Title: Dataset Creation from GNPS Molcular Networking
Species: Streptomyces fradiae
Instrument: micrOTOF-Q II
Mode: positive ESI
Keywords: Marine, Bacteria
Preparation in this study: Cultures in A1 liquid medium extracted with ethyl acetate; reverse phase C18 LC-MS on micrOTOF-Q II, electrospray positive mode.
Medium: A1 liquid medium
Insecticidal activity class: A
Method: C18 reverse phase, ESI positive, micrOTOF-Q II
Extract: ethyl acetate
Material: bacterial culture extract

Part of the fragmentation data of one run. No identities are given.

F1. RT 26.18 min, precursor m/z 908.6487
strong (>30%): 97.0327 260.0570 283.1023 315.2133 338.1169 338.2506 347.1522 350.2650 359.0493 385.4095 392.1283 424.3238 457.3030 469.2091 472.2680 478.2005 480.1795 486.3006 507.1320 519.0178 527.2686 530.3798 541.3153 603.5817 611.4823 618.4262 618.7159 623.3142 637.3633 701.4813 757.3033 796.6174 804.4195 821.0425 893.5734 894.3290

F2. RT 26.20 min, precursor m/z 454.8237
strong (>30%): 315.1805 441.3174
medium (5-30%): 91.0468 95.0374 105.0667 106.0776 119.0861 121.0644 127.0976 133.0932 273.1676 283.1754 291.2274 299.2188 312.1993 321.2278 337.2214 413.2442 426.4037 436.3089 437.3259 438.4294 439.4225 452.1660 452.2489 453.1837 453.3206
weak (<5%): 107.0461 108.0608 146.9645 272.1501 285.2083 311.1085 312.1068 317.0081 347.2745

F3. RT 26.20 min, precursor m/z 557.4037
strong (>30%): 291.2114 300.1563 301.1522 301.2616 335.2702 341.3214 349.2724 371.2203 383.3094 421.3224 423.3030 538.3914 539.3859 555.3294
medium (5-30%): 97.0892 103.0452 111.1199 124.0757 134.1013 146.0764 249.9228 265.1334 270.0262 271.2571 300.2794 307.2008 320.1923 352.2041 394.3618 397.2503 424.3118 451.2954 521.3511 523.3374 524.3699 555.5729

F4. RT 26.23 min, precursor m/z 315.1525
strong (>30%): 91.0552 260.0993 279.2350 313.2122 313.3568
medium (5-30%): 70.0596 117.0489 118.0632 121.0535 252.8013 255.9423 261.2227 271.1957 273.1376 281.0730 282.8559 284.1097 285.0965 296.2809 298.3220 308.8895 312.8318
weak (<5%): 312.9825

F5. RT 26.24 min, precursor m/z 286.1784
strong (>30%): 268.1674 284.3265 286.1792
medium (5-30%): 115.0521 117.0549 142.0639 269.1674
weak (<5%): 99.0415 116.0491 129.0617 130.0629 143.0652 154.0634 155.0723 167.0976 270.1811 284.1998

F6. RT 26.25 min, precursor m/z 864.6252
strong (>30%): 119.0845 133.0792 261.2219 299.1494 302.1548 310.2270 321.1908 337.1131 401.3294 423.3130 479.1898 508.2407 521.3254 556.9329 590.3948 595.2571 617.3907 624.4579 636.3835 700.5061 719.4017 725.3522 809.2578 811.2781 847.5768 848.6066 849.6047 851.5691 856.5797
medium (5-30%): 131.0627 280.0499 301.2429 379.2130 398.2507 408.2635 453.2384

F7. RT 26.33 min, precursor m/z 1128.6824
strong (>30%): 105.0688 329.1908 1128.6783
medium (5-30%): 106.0758 133.0820 327.1716 330.1911 373.2216
weak (<5%): 117.0889 131.0880 132.0885 134.0925 225.1333 251.1373 253.2084 269.2346 295.1656 302.1421 311.1281 328.1695 331.1801 356.1938 371.2225 374.2183 386.1575 421.2447 477.2931 521.3223 536.4244 547.2117 651.5080 727.4415 844.0740 944.4919 998.2961 1113.6769

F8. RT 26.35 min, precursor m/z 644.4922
strong (>30%): 459.2767 644.4915
medium (5-30%): 460.2790 627.4771 631.4426
weak (<5%): 102.0831 133.0823 309.1931 311.1120 316.1695 353.2120 371.2179 415.2440 441.2572 461.2936 555.3817 625.4585 628.4879

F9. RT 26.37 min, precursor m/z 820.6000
strong (>30%): 820.5950
medium (5-30%): 133.0831 301.2728 423.3054 803.5627 804.5644 805.5715 807.5556
weak (<5%): 117.0950 130.0831 131.0636 273.9947 302.2732 311.1343 316.1293 327.1529 329.1815 331.1734 338.1192 389.3130 397.2316 421.2843 424.3134 432.1484 441.2766 463.2134 467.1922 468.2407 485.3010 493.1771 503.2145 521.3269 565.0906 636.3931 764.5038 816.5578

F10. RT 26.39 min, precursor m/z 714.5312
strong (>30%): 423.2972 697.4925 711.5193 712.5147 714.5355
medium (5-30%): 95.0808 99.0765 273.1819 274.1926 283.2531 295.1144 309.1855 343.1217 379.1107 412.3229 421.3015 425.3195 462.2368 467.2113 503.2074 523.4410 575.5072 576.5056 577.2857 589.4045 590.9596 633.4650 695.4353 698.5034
weak (<5%): 93.0664 105.0641 326.2715 337.2477 465.3387 511.3451 712.0831

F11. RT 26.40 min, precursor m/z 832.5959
strong (>30%): 101.0588 832.5984
medium (5-30%): 117.0884 260.0880 281.0505 310.0572 311.1207 313.1195 338.1288 351.2210 353.7159 355.0788 357.0586 364.0794 392.2551 393.2827 402.1865 409.2733 423.2993 429.2836 433.4730 449.2946 465.1819 500.2816 507.1844 521.3121 559.0535 584.3181 589.2727 608.2232 649.3758 799.3252 816.5739 817.3525 817.5732 818.5850

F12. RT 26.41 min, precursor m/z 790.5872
strong (>30%): 605.5439 790.5789
medium (5-30%): 103.0285 109.0963 134.0994 144.0909 245.0430 277.1963 279.1518 285.2662 309.1806 316.1313 339.1863 351.1899 352.2121 365.3047 405.2984 405.8398 410.2882 421.9201 423.2961 433.0705 459.2701 463.2425 465.1776 479.2529 492.2876 544.2957 555.3942 569.2574 602.3961 653.4641 662.3144 773.5618 774.5444
weak (<5%): 107.0569
